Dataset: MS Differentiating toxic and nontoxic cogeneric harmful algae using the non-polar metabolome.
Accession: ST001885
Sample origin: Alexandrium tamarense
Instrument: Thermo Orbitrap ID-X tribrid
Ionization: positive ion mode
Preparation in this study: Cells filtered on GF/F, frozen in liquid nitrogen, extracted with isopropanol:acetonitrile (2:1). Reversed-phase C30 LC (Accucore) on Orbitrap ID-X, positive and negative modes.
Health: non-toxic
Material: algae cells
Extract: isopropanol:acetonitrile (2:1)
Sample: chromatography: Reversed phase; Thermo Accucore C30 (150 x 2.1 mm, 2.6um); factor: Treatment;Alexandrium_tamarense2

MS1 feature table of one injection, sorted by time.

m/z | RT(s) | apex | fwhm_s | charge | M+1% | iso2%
742.583 | 185 | 1.3e6 | 3 | 1 | 32 | -
710.557 | 185 | 9.7e5 | 6 | 1 | 67 | -
737.472 | 185 | 8.7e5 | 3 | 1 | 31 | -
687.481 | 185 | 8.5e5 | 3 | 1 | 48 | -
682.525 | 185 | 2.2e6 | 5 | 1 | 49 | -
758.557 | 185 | 1.9e6 | 4 | 1 | 50 | -
646.504 | 185 | 1.7e6 | 9 | 1 | 49 | -
868.570 | 185 | 1.7e6 | 3 | 1 | 60 | -
667.455 | 185 | 1.7e6 | 5 | 1 | 45 | -
338.342 | 185 | 1.4e6 | 8 | 1 | 27 | -
1066.652 | 185 | 1.3e6 | 4 | 1 | 72 | 22
752.604 | 185 | 1.3e6 | 4 | 1 | 36 | 16
751.491 | 185 | 9.7e5 | 4 | 1 | 43 | -
651.460 | 185 | 8.9e5 | 4 | 1 | 51 | -
822.609 | 185 | 8.7e5 | 3 | 1 | 55 | -
766.620 | 185 | 6.0e5 | 6 | 1 | 63 | -
675.676 | 185 | 5.9e5 | 5 | 1 | 69 | -
724.534 | 186 | 3.4e6 | 3 | 1 | 58 | -
713.518 | 186 | 1.4e6 | 4 | 1 | 35 | -
882.667 | 186 | 9.2e5 | 6 | 1 | 62 | -
768.599 | 186 | 6.6e5 | 4 | - | - | -
672.519 | 186 | 6.1e5 | 4 | 1 | 68 | -
688.515 | 186 | 5.8e5 | 10 | - | - | -
708.562 | 187 | 3.6e6 | 4 | 1 | 44 | 11
840.543 | 187 | 1.2e6 | 4 | 1 | 49 | -
644.489 | 187 | 7.7e5 | 4 | 1 | 60 | -
796.572 | 187 | 6.3e5 | 4 | 1 | 55 | -
841.557 | 187 | 1.1e6 | 4 | - | - | -
627.462 | 187 | 9.3e5 | 4 | 1 | 57 | -
1616.015 | 188 | 3.9e6 | 3 | 1 | 107 | 56
635.467 | 188 | 3.1e6 | 3 | 1 | 53 | -
670.468 | 188 | 2.4e6 | 4 | 1 | 58 | 12
333.242 | 188 | 1.2e6 | 4 | 1 | 20 | -
884.625 | 188 | 1.1e6 | 4 | - | - | -
636.483 | 188 | 1.1e6 | 6 | - | - | -
173.448 | 188 | 1.1e6 | 7 | - | - | -
797.520 | 188 | 1.1e6 | 3 | 1 | 55 | -
1439.022 | 188 | 1.1e6 | 3 | 1 | 88 | 61
740.546 | 188 | 1.1e6 | 4 | 1 | 52 | -
898.640 | 188 | 9.1e5 | 4 | 1 | 41 | -
754.562 | 188 | 8.8e5 | 3 | 1 | 42 | -
622.423 | 188 | 8.4e5 | 3 | 1 | 57 | -
688.494 | 188 | 8.1e5 | 3 | - | - | -
614.499 | 188 | 8.1e5 | 5 | - | - | -
835.476 | 188 | 6.8e5 | 3 | - | - | -
692.489 | 188 | 6.1e5 | 4 | - | - | -
760.573 | 188 | 6.0e5 | 4 | 1 | 65 | -
764.546 | 188 | 9.6e5 | 7 | - | - | -
698.499 | 188 | 8.7e5 | 4 | 1 | 41 | -
774.610 | 188 | 6.2e5 | 4 | 1 | 41 | -
826.546 | 189 | 2.5e6 | 3 | 1 | 46 | -
841.579 | 189 | 1.2e6 | 8 | - | - | -
610.447 | 189 | 3.2e6 | 3 | 1 | 40 | 7
642.473 | 189 | 1.7e6 | 10 | - | - | -
860.625 | 189 | 1.5e6 | 7 | 1 | 59 | -
1579.021 | 189 | 1.3e6 | 2 | 1 | 86 | 55
832.524 | 189 | 9.5e5 | 3 | 1 | 41 | -
958.571 | 189 | 9.3e5 | 3 | 1 | 42 | -
760.513 | 189 | 7.8e5 | 4 | 1 | 46 | -
876.656 | 190 | 4.1e6 | 4 | 1 | 54 | 17
686.557 | 190 | 3.4e6 | 3 | 1 | 53 | 10
605.420 | 190 | 2.2e6 | 4 | 1 | 51 | 17
714.531 | 190 | 2.1e6 | 4 | 1 | 42 | 8
587.410 | 190 | 1.9e6 | 3 | - | - | -
844.630 | 190 | 1.2e6 | 6 | - | - | -
730.583 | 190 | 1.1e6 | 4 | 1 | 30 | -
598.447 | 190 | 1.1e6 | 4 | 1 | 46 | -
1028.631 | 190 | 1.0e6 | 3 | 1 | 57 | -
616.515 | 190 | 9.2e5 | 3 | 1 | 28 | -
842.614 | 190 | 7.8e5 | 4 | 1 | 68 | -
831.618 | 190 | 6.7e5 | 6 | - | - | -
566.499 | 190 | 6.0e5 | 4 | - | - | -
787.464 | 190 | 1.3e6 | 4 | 1 | 60 | -
331.227 | 190 | 1.1e6 | 4 | - | - | -
1386.921 | 190 | 8.8e5 | 3 | 1 | 65 | -
383.400 | 190 | 6.9e5 | 3 | - | - | -
843.502 | 190 | 6.3e5 | 3 | 1 | 54 | -
627.402 | 191 | 4.4e6 | 4 | 1 | 39 | 10
906.538 | 191 | 4.3e6 | 3 | 1 | 70 | 21
870.588 | 191 | 1.8e6 | 4 | 1 | 66 | -
810.540 | 191 | 8.1e5 | 4 | 1 | 64 | -
620.489 | 191 | 7.4e5 | 7 | 1 | 55 | -
742.562 | 191 | 6.7e5 | 4 | - | - | -
649.458 | 191 | 6.4e5 | 3 | 1 | 44 | -
888.635 | 192 | 4.3e6 | 3 | 1 | 54 | 17
664.536 | 192 | 2.5e6 | 4 | 1 | 35 | 58
638.499 | 192 | 2.4e6 | 3 | 1 | 39 | 8
976.664 | 192 | 9.5e5 | 4 | 1 | 44 | -
649.504 | 192 | 8.8e5 | 4 | 1 | 34 | -
670.242 | 192 | 8.7e5 | 3 | 1 | 44 | 34
478.389 | 192 | 7.0e5 | 6 | 1 | 26 | -
591.441 | 192 | 6.4e5 | 3 | 1 | 37 | -
433.331 | 192 | 5.8e5 | 7 | 1 | 44 | -
814.583 | 192 | 4.9e6 | 3 | 1 | 49 | -
818.578 | 192 | 2.9e6 | 3 | 1 | 46 | 18
812.604 | 192 | 1.3e6 | 6 | 1 | 47 | -
611.467 | 192 | 1.1e6 | 4 | 1 | 49 | -
670.504 | 192 | 1.1e6 | 6 | - | - | -
738.515 | 192 | 9.9e5 | 4 | 1 | 34 | -
622.504 | 192 | 9.5e5 | 4 | 1 | 52 | -
